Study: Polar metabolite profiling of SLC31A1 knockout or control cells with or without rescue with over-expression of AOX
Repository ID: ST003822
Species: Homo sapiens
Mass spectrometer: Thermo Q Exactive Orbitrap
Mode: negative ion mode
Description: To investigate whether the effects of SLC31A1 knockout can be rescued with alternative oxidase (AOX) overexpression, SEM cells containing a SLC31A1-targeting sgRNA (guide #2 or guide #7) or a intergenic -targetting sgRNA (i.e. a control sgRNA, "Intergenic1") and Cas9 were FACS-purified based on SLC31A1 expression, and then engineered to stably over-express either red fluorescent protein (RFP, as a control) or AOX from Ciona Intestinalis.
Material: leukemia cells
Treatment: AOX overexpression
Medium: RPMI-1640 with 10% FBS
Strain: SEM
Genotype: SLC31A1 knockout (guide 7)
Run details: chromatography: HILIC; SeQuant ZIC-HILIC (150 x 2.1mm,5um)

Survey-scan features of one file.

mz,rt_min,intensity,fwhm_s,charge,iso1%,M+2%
363.038,8.08,2.9e6,13,1,17,-
87.009,8.09,5.9e6,15,-,-,-
179.056,8.09,2.3e6,13,-,-,-
289.038,8.09,2.0e6,14,-,-,-
190.036,8.11,2.7e7,16,1,7,-
129.019,8.11,1.2e7,9,-,-,-
88.040,8.11,3.7e6,15,-,-,-
88.004,8.13,4.1e6,19,-,-,-
174.041,8.13,3.9e6,31,1,8,-
75.009,8.13,2.3e6,6,-,-,-
160.025,8.13,1.8e6,18,-,-,-
145.009,8.21,1.9e6,6,-,-,-
87.009,8.23,3.8e6,13,-,-,-
103.004,8.26,1.0e7,19,-,-,-
169.014,8.26,2.0e6,16,1,8,-
231.051,8.28,3.9e6,12,-,-,-
94.981,8.31,3.3e6,7,-,-,-
75.009,8.33,2.3e6,24,-,-,-
96.970,8.41,3.1e6,4,-,-,-
391.089,8.41,2.2e6,15,-,-,-
309.064,8.43,9.1e6,15,1,9,-
308.068,8.43,2.3e6,15,-,-,-
395.969,8.43,1.9e6,3,-,-,-
146.018,8.43,9.7e6,15,-,-,-
165.041,8.48,1.7e8,15,1,5,1
339.075,8.51,2.0e7,12,1,10,2
338.079,8.51,4.8e6,12,-,-,-
337.059,8.51,4.1e6,17,-,-,-
96.970,8.51,3.8e6,16,-,-,-
311.062,8.51,3.6e6,13,1,12,3
335.063,8.51,3.2e6,14,1,31,-
129.019,8.53,7.0e6,24,-,-,-
245.031,8.58,2.7e6,18,-,-,-
265.057,8.58,2.5e6,18,-,-,-
365.054,8.58,2.0e6,17,-,-,-
124.007,8.63,2.6e6,4,-,-,-
349.059,8.68,4.4e6,7,1,16,-
341.073,8.68,2.1e6,12,1,20,-
87.009,8.71,1.2e7,6,-,-,-
339.058,8.73,3.0e6,28,-,-,-
124.007,8.73,1.6e7,13,-,-,-
71.014,8.73,2.6e6,10,-,-,-
300.040,8.76,5.0e6,12,1,7,-
359.043,8.78,1.4e7,28,1,14,-
174.017,8.78,4.4e6,31,-,-,-
174.966,8.78,2.9e6,7,-,-,-
175.016,8.81,1.7e7,10,1,8,-
175.035,8.81,6.1e6,19,-,-,-
175.014,8.81,4.3e6,13,-,-,-
175.011,8.81,3.5e6,13,-,-,-
115.004,8.83,5.7e7,25,-,-,-
373.040,8.83,3.8e6,27,-,-,-
178.032,8.83,2.3e6,22,-,-,-
177.029,8.86,3.0e7,25,-,-,-
175.017,8.86,1.6e7,10,-,-,-
175.031,8.86,1.1e7,25,-,-,-
71.014,8.86,3.2e6,6,-,-,-
87.009,8.88,1.4e7,24,-,-,-
116.007,8.88,2.5e6,25,-,-,-
346.057,8.90,5.9e6,11,-,-,-
175.025,8.90,2.5e9,25,1,7,-
351.058,8.90,6.3e7,20,1,14,3
127.004,8.90,8.1e6,19,-,-,-
522.088,8.90,5.6e6,11,-,-,-
331.072,8.90,3.8e6,66,-,-,-
358.047,8.90,3.3e6,28,-,-,-
99.009,8.90,3.3e6,65,-,-,-
85.030,8.90,2.1e6,34,-,-,-
129.019,8.93,6.5e6,33,-,-,-
113.024,8.93,4.8e6,27,-,-,-
112.988,8.93,3.0e6,30,-,-,-
175.086,8.95,7.1e6,21,-,-,-
409.100,8.98,4.4e6,33,-,-,-
145.062,8.98,2.0e6,13,-,-,-
394.966,9.02,5.7e7,3,1,18,11
306.986,9.02,7.3e6,3,1,13,8
257.982,9.02,6.6e6,3,1,14,16
571.000,9.02,3.8e6,6,-,-,-
391.089,9.03,2.4e6,28,-,-,-
174.964,9.05,4.1e6,16,-,-,-
195.051,9.05,2.4e6,12,-,-,-
111.009,9.08,4.3e6,49,-,-,-
406.009,9.10,2.0e6,11,1,18,-
277.057,9.13,9.7e6,34,1,13,2
367.053,9.13,7.8e6,41,1,13,4
247.046,9.13,2.2e6,26,1,12,-
138.020,9.20,4.4e6,9,-,-,-
129.019,9.23,6.9e6,12,-,-,-
321.047,9.23,1.8e6,21,-,-,-
277.944,9.25,4.0e6,11,1,12,8
385.063,9.25,3.2e6,50,-,-,-
323.063,9.25,2.4e6,37,-,-,-
145.014,9.30,6.7e6,6,-,-,-
175.033,9.30,4.0e6,13,-,-,-
128.035,9.30,3.1e6,7,-,-,-
94.981,9.35,5.2e6,53,-,-,-
305.052,9.37,2.0e6,31,-,-,-
175.018,9.37,2.7e6,6,-,-,-
335.063,9.37,2.4e6,15,-,-,-
147.049,9.37,2.3e6,12,-,-,-
146.046,9.40,4.1e7,12,-,-,-
128.035,9.40,6.0e6,9,-,-,-
94.981,9.42,5.2e6,28,-,-,-
174.041,9.45,2.8e6,10,-,-,-
435.079,9.47,9.8e6,14,1,20,5
138.020,9.47,4.1e6,7,-,-,-
127.004,9.47,2.3e6,6,-,-,-
375.038,9.52,1.8e6,13,-,-,-
96.970,9.55,4.5e6,16,-,-,-
182.059,9.55,3.8e6,13,-,-,-
244.059,9.55,2.3e6,13,1,9,-
503.055,9.60,1.9e7,10,1,19,9
75.009,9.60,1.5e7,10,-,-,-
506.059,9.60,2.1e6,11,1,17,9
304.061,9.62,8.4e6,12,1,11,1
138.020,9.62,4.4e6,18,-,-,-
145.014,9.67,6.1e6,27,-,-,-
171.007,9.72,1.3e7,12,1,3,-
87.009,9.74,8.1e6,6,-,-,-
363.034,9.74,1.8e6,13,-,-,-
111.009,9.79,5.6e6,16,-,-,-
191.020,9.82,3.3e7,27,1,7,-
409.044,9.82,4.6e6,14,1,14,-
427.054,9.82,3.7e6,13,-,-,-
99.009,9.82,3.6e6,21,-,-,-
419.069,9.82,3.3e6,15,-,-,-
383.047,9.82,3.2e6,14,-,-,-
391.033,9.82,1.8e6,14,1,17,-
147.030,9.84,4.4e7,16,1,6,-
129.019,9.84,2.7e7,19,1,6,-
209.031,9.84,1.1e7,18,-,-,-
87.009,9.84,9.7e6,6,-,-,-
117.019,9.84,5.6e6,9,-,-,-
401.058,9.84,4.4e6,15,-,-,-
426.023,9.86,2.0e7,14,1,11,3
164.057,9.89,5.4e6,22,1,6,-
606.076,9.91,2.6e6,12,1,21,5
94.981,9.92,5.2e6,7,-,-,-
341.073,9.99,3.3e6,27,-,-,-
425.039,9.99,2.5e6,7,1,11,-
407.028,9.99,2.4e6,7,1,13,-
75.009,10.02,1.5e7,6,-,-,-
101.024,10.02,2.6e6,12,-,-,-
145.014,10.04,6.9e6,29,-,-,-
94.981,10.04,4.8e6,24,-,-,-
138.020,10.07,3.6e6,74,-,-,-
163.025,10.09,2.6e7,15,1,6,1
207.015,10.09,2.5e7,15,1,7,1
75.009,10.09,1.6e7,12,-,-,-
423.023,10.09,8.0e6,11,1,12,2
415.037,10.09,6.0e6,12,1,14,3
422.027,10.09,1.8e6,12,-,-,-
123.999,10.17,1.8e6,9,-,-,-
105.019,10.19,9.3e6,17,-,-,-
105.019,10.27,1.5e7,5,-,-,-
128.035,10.27,2.4e6,5,1,6,-
170.994,10.32,2.7e6,12,1,7,-
177.004,10.32,1.9e6,17,-,-,-
363.002,10.32,1.8e6,12,1,10,-
96.970,10.35,4.7e6,9,-,-,-
133.014,10.40,3.0e7,12,-,-,-
115.004,10.40,3.1e6,9,1,5,-
123.999,10.40,2.0e6,5,-,-,-
179.056,10.47,1.7e7,12,1,7,1
321.047,10.47,2.1e6,11,1,12,-
393.013,10.52,4.4e6,11,1,11,3
89.024,10.60,1.9e6,50,-,-,-
423.023,10.62,7.2e7,14,1,15,3
207.015,10.62,4.9e7,18,-,-,-
422.027,10.62,1.8e7,14,-,-,-
136.033,10.62,1.0e7,20,-,-,-
415.037,10.62,2.4e6,17,-,-,-
437.019,10.62,1.8e6,18,1,14,3
135.030,10.65,2.2e8,20,-,-,-
208.018,10.65,3.2e6,17,-,-,-
137.034,10.67,2.2e6,20,-,-,-
75.009,10.70,3.8e6,8,-,-,-
129.019,10.70,2.2e6,15,-,-,-
123.999,10.70,2.1e6,15,-,-,-
379.033,10.72,3.5e6,23,1,14,3
363.038,10.72,2.3e6,21,-,-,-
363.069,10.72,1.8e6,22,-,-,-
94.981,10.75,4.3e6,8,-,-,-
565.050,10.77,2.2e6,11,1,18,4
145.014,10.80,3.3e6,27,-,-,-
123.999,10.80,2.1e6,6,-,-,-
402.996,10.83,4.7e6,14,1,11,3
75.009,10.83,3.5e6,26,-,-,-
94.981,11.05,4.2e6,14,-,-,-
341.074,11.05,2.2e6,13,1,11,-
118.999,11.10,1.7e7,14,1,3,1
335.008,11.10,5.1e6,11,-,-,-
138.020,11.18,2.7e6,8,-,-,-
94.981,11.21,4.5e6,15,-,-,-
335.045,11.25,7.8e6,14,1,12,-
334.048,11.26,2.1e6,14,-,-,-
123.999,11.28,3.1e6,31,-,-,-
145.015,11.28,2.0e6,20,-,-,-
88.988,11.31,9.5e6,5,-,-,-
267.037,11.31,5.2e6,11,1,9,2
